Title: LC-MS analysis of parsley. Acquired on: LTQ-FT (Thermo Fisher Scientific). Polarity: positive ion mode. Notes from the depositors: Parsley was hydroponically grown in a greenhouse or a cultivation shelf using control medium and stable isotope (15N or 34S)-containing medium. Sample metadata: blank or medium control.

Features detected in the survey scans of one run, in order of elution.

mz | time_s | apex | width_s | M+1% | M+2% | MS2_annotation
581.6033 | 5033 | 1.3e4 | 20 | - | - |
376.2877 | 5038 | 1.6e4 | 618 | - | - |
341.2506 | 5040 | 1.6e4 | 66 | 30 | - |
581.6150 | 5051 | 1.2e4 | 15 | - | - |
327.2713 | 5053 | 2.5e4 | 35 | - | - |
345.2819 | 5086 | 1.2e4 | 249 | 22 | - |
249.2061 | 5093 | 1.6e4 | 110 | 16 | - |
249.2060 | 5110 | 1.4e4 | 29 | - | - |
526.2080 | 5115 | 1.2e4 | 13 | - | - |
249.2061 | 5121 | 1.4e4 | 72 | - | - |
341.2506 | 5126 | 1.2e4 | 106 | - | - |
345.2820 | 5128 | 1.2e4 | 72 | - | - |
327.2714 | 5134 | 2.5e4 | 31 | - | - |
327.2714 | 5141 | 2.4e4 | 11 | - | - |
327.2713 | 5154 | 2.6e4 | 11 | - | - |
327.2714 | 5189 | 2.9e4 | 46 | - | - |
581.6224 | 5189 | 1.3e4 | 22 | - | - |
249.2061 | 5196 | 1.4e4 | 15 | - | - |
345.2819 | 5207 | 1.2e4 | 38 | 20 | - |
568.4577 | 5222 | 1.7e4 | 16 | 38 | - |
266.2326 | 5230 | 1.2e4 | 40 | - | - |
581.5790 | 5236 | 1.4e4 | 53 | - | - |
526.1908 | 5236 | 1.2e4 | 34 | - | - |
650.0190 | 5245 | 1.2e4 | 20 | - | - |
581.5950 | 5247 | 1.3e4 | 22 | - | - |
526.2063 | 5247 | 1.2e4 | 24 | - | - |
249.2061 | 5251 | 1.3e4 | 31 | - | - |
581.6053 | 5256 | 1.2e4 | 15 | - | - |
384.3473 | 5260 | 1.7e4 | 183 | 28 | - | C23H46NO3+
581.5841 | 5265 | 1.3e4 | 20 | - | - |
526.1964 | 5265 | 1.2e4 | 20 | - | - |
266.2326 | 5269 | 1.2e4 | 33 | - | - |
512.2728 | 5278 | 1.4e4 | 11 | 26 | - |
581.5634 | 5282 | 1.2e4 | 20 | - | - |
338.3418 | 5286 | 1.5e4 | 69 | - | - |
338.3418 | 5304 | 1.7e4 | 26 | - | - |
249.2061 | 5306 | 1.5e4 | 62 | - | - |
526.1771 | 5317 | 1.1e4 | 15 | - | - |
327.2714 | 5322 | 3.0e4 | 53 | 19 | - |
581.5713 | 5322 | 1.2e4 | 9 | - | - |
581.5803 | 5335 | 1.3e4 | 20 | - | - |
526.1943 | 5335 | 1.2e4 | 55 | - | - |
650.0014 | 5337 | 1.3e4 | 55 | - | - |
249.2061 | 5348 | 1.3e4 | 22 | 23 | - |
581.5848 | 5348 | 1.2e4 | 35 | - | - |
345.2820 | 5355 | 1.2e4 | 256 | 20 | - |
649.9965 | 5396 | 1.2e4 | 31 | - | - |
437.3739 | 5425 | 6.0e4 | 24 | 32 | - |
459.3559 | 5425 | 3.1e4 | 24 | 27 | - |
581.5815 | 5431 | 1.4e4 | 24 | - | - |
526.1840 | 5433 | 1.4e4 | 22 | - | - |
581.5726 | 5433 | 1.4e4 | 26 | - | - |
249.2061 | 5433 | 1.4e4 | 81 | - | - |
649.9870 | 5433 | 1.2e4 | 33 | - | - |
526.1998 | 5444 | 1.3e4 | 44 | - | - |
650.0078 | 5444 | 1.3e4 | 37 | - | - |
581.6066 | 5449 | 1.3e4 | 15 | - | - |
526.2165 | 5449 | 1.2e4 | 28 | - | - |
581.5945 | 5459 | 1.3e4 | 26 | - | - |
650.0208 | 5459 | 1.2e4 | 24 | - | - |
581.5672 | 5464 | 1.2e4 | 18 | - | - |
581.5578 | 5473 | 1.2e4 | 15 | - | - |
581.5741 | 5475 | 1.4e4 | 24 | - | - |
526.1876 | 5484 | 1.3e4 | 22 | - | - |
649.9908 | 5484 | 1.2e4 | 24 | - | - |
327.2714 | 5486 | 3.2e4 | 153 | - | - |
327.2714 | 5494 | 3.1e4 | 29 | - | - |
581.5785 | 5514 | 1.3e4 | 29 | - | - |
581.5842 | 5523 | 1.3e4 | 13 | - | - |
581.5626 | 5530 | 1.2e4 | 9 | - | - |
650.0138 | 5532 | 1.2e4 | 13 | - | - |
581.5836 | 5536 | 1.4e4 | 22 | - | - |
526.2123 | 5540 | 1.2e4 | 15 | - | - |
526.1815 | 5556 | 1.3e4 | 15 | - | - |
249.2061 | 5556 | 1.2e4 | 33 | - | - |
522.2491 | 5562 | 1.6e4 | 20 | 44 | - |
581.5664 | 5562 | 1.4e4 | 15 | - | - |
526.1757 | 5564 | 1.2e4 | 22 | - | - |
783.5737 | 5567 | 5.0e4 | 557 | - | - |
581.5851 | 5573 | 1.2e4 | 18 | - | - |
526.1914 | 5575 | 1.5e4 | 48 | - | - |
581.5754 | 5575 | 1.4e4 | 31 | - | - |
249.2061 | 5582 | 1.2e4 | 11 | - | - |
345.2821 | 5588 | 1.2e4 | 103 | 25 | - |
249.2061 | 5599 | 1.3e4 | 26 | - | - |
782.5702 | 5602 | 1.0e5 | 599 | - | - |
650.0251 | 5608 | 1.2e4 | 24 | - | - |
581.6146 | 5610 | 1.3e4 | 15 | - | - |
526.2223 | 5610 | 1.2e4 | 11 | - | - |
327.2714 | 5626 | 3.4e4 | 107 | 22 | - |
784.5765 | 5628 | 1.2e4 | 394 | - | - |
581.5928 | 5630 | 1.5e4 | 20 | - | - |
650.0112 | 5630 | 1.4e4 | 31 | - | - |
581.5853 | 5641 | 1.4e4 | 16 | - | - |
526.1975 | 5641 | 1.4e4 | 25 | - | - |
581.5708 | 5653 | 1.5e4 | 16 | - | - |
526.1847 | 5653 | 1.3e4 | 16 | - | - |
649.9878 | 5655 | 1.3e4 | 18 | - | - |
581.5636 | 5661 | 1.3e4 | 11 | - | - |
526.1782 | 5661 | 1.3e4 | 11 | - | - |
581.5961 | 5672 | 1.2e4 | 28 | - | - |
650.0049 | 5679 | 1.2e4 | 11 | - | - |
581.5694 | 5683 | 1.2e4 | 18 | - | - |
327.2715 | 5705 | 3.2e4 | 275 | - | - |
249.2061 | 5707 | 1.2e4 | 37 | - | - |
581.5569 | 5712 | 1.4e4 | 9 | - | - |
526.1846 | 5714 | 1.2e4 | 52 | - | - |
249.2061 | 5718 | 1.2e4 | 9 | - | - |
526.1930 | 5720 | 1.2e4 | 26 | - | - |
650.0089 | 5731 | 1.4e4 | 24 | - | - |
581.5814 | 5733 | 1.5e4 | 26 | - | - |
649.9867 | 5736 | 1.3e4 | 7 | - | - |
512.2731 | 5738 | 1.2e4 | 11 | - | - |
581.6008 | 5742 | 1.3e4 | 15 | - | - |
526.2107 | 5742 | 1.3e4 | 11 | - | - |
650.0217 | 5744 | 1.3e4 | 11 | - | - |
581.5721 | 5751 | 1.4e4 | 11 | - | - |
649.9947 | 5753 | 1.4e4 | 33 | - | - |
526.1790 | 5764 | 1.3e4 | 15 | - | - |
581.5574 | 5770 | 1.2e4 | 15 | - | - |
526.1775 | 5781 | 1.3e4 | 13 | - | - |
649.9853 | 5781 | 1.2e4 | 33 | - | - |
526.1907 | 5783 | 1.2e4 | 24 | - | - |
581.5843 | 5805 | 1.5e4 | 13 | - | - |
650.0030 | 5807 | 1.3e4 | 11 | - | - |
650.0124 | 5812 | 1.3e4 | 18 | - | - |
526.2075 | 5823 | 1.4e4 | 26 | - | - |
581.6083 | 5827 | 1.5e4 | 22 | - | - |
526.1837 | 5836 | 1.4e4 | 22 | - | - |
650.0317 | 5840 | 1.4e4 | 22 | - | - |
526.2202 | 5840 | 1.4e4 | 22 | - | - |
650.0137 | 5847 | 1.2e4 | 6 | - | - |
526.2022 | 5849 | 1.3e4 | 30 | - | - |
650.0020 | 5853 | 1.4e4 | 26 | - | - |
581.5856 | 5864 | 1.6e4 | 30 | - | - |
526.1958 | 5864 | 1.4e4 | 17 | - | - |
613.8924 | 5864 | 1.2e4 | 22 | - | - |
526.2086 | 5871 | 1.5e4 | 24 | - | - |
650.0191 | 5871 | 1.4e4 | 19 | - | - |
649.9920 | 5873 | 1.4e4 | 15 | - | - |
526.1879 | 5875 | 1.5e4 | 28 | - | - |
480.4320 | 5875 | 1.2e4 | 46 | - | - |
420.2595 | 5881 | 1.6e4 | 24 | 28 | - |
581.5642 | 5881 | 1.3e4 | 17 | - | - |
403.2329 | 5883 | 5.0e4 | 20 | 20 | - |
425.2148 | 5883 | 2.2e4 | 20 | 28 | - |
581.5952 | 5894 | 1.6e4 | 17 | - | - |
613.9044 | 5894 | 1.2e4 | 17 | - | - |
581.6223 | 5907 | 1.4e4 | 13 | - | - |
526.2308 | 5907 | 1.2e4 | 9 | - | - |
526.2138 | 5914 | 1.7e4 | 11 | - | - |
650.0302 | 5914 | 1.7e4 | 20 | - | - |
480.4620 | 5914 | 1.3e4 | 30 | - | - |
581.6123 | 5920 | 1.5e4 | 20 | - | - |
650.0366 | 5920 | 1.4e4 | 13 | - | - |
526.2223 | 5920 | 1.3e4 | 15 | - | - |
506.2543 | 5925 | 4.3e4 | 20 | 33 | 6 |
489.2276 | 5925 | 1.2e4 | 17 | - | - |
736.6929 | 5936 | 1.2e4 | 50 | - | - |
581.6067 | 5942 | 1.4e4 | 11 | - | - |
526.2154 | 5944 | 1.5e4 | 13 | - | - |
650.0205 | 5947 | 1.6e4 | 28 | - | - |
480.4548 | 5947 | 1.3e4 | 13 | - | - |
581.6120 | 5953 | 1.7e4 | 13 | - | - |
526.2219 | 5953 | 1.4e4 | 11 | - | - |
650.0372 | 5953 | 1.4e4 | 15 | - | - |
526.2093 | 5960 | 1.6e4 | 39 | - | - |
1381.2439 | 5960 | 1.2e4 | 28 | - | - |
650.0117 | 5973 | 1.5e4 | 32 | - | - |
581.5866 | 5977 | 1.9e4 | 39 | - | - |
480.4437 | 5977 | 1.3e4 | 54 | - | - |
526.2002 | 5979 | 1.7e4 | 32 | - | - |
581.5962 | 5979 | 1.7e4 | 22 | - | - |
650.0215 | 5981 | 1.5e4 | 11 | - | - |
480.1576 | 5981 | 1.3e4 | 28 | 34 | - |
613.9098 | 5981 | 1.2e4 | 11 | - | - |
526.1803 | 6007 | 3.2e4 | 32 | - | - |
613.8734 | 6007 | 2.3e4 | 25 | - | - |
552.4880 | 6007 | 1.8e4 | 28 | - | - |
690.6045 | 6007 | 1.8e4 | 15 | - | - |
654.5763 | 6007 | 1.4e4 | 58 | - | - |
409.2520 | 6007 | 1.2e4 | 11 | - | - |
581.5663 | 6011 | 3.4e4 | 25 | - | - |
480.4230 | 6011 | 2.6e4 | 17 | - | - |
441.9901 | 6011 | 1.6e4 | 15 | - | - |
849.9642 | 6011 | 1.3e4 | 10 | - | - |
432.2960 | 6013 | 4.8e4 | 21 | 24 | - |
526.1874 | 6013 | 3.0e4 | 11 | - | - |
409.2559 | 6013 | 1.4e4 | 17 | - | - |
441.9998 | 6013 | 1.3e4 | 17 | - | - |
266.2327 | 6016 | 2.4e4 | 17 | - | - |
1104.9588 | 6016 | 1.7e4 | 24 | - | - |
581.5997 | 6018 | 2.4e4 | 23 | - | - |
650.0222 | 6018 | 2.2e4 | 13 | - | - |
613.9105 | 6018 | 1.7e4 | 11 | - | - |
726.5075 | 6020 | 2.7e4 | 101 | 39 | - |
480.4274 | 6020 | 1.8e4 | 21 | - | - |
628.1958 | 6020 | 1.3e4 | 74 | - | - |
441.9945 | 6020 | 1.3e4 | 46 | - | - |
426.2336 | 6020 | 1.3e4 | 25 | - | - |
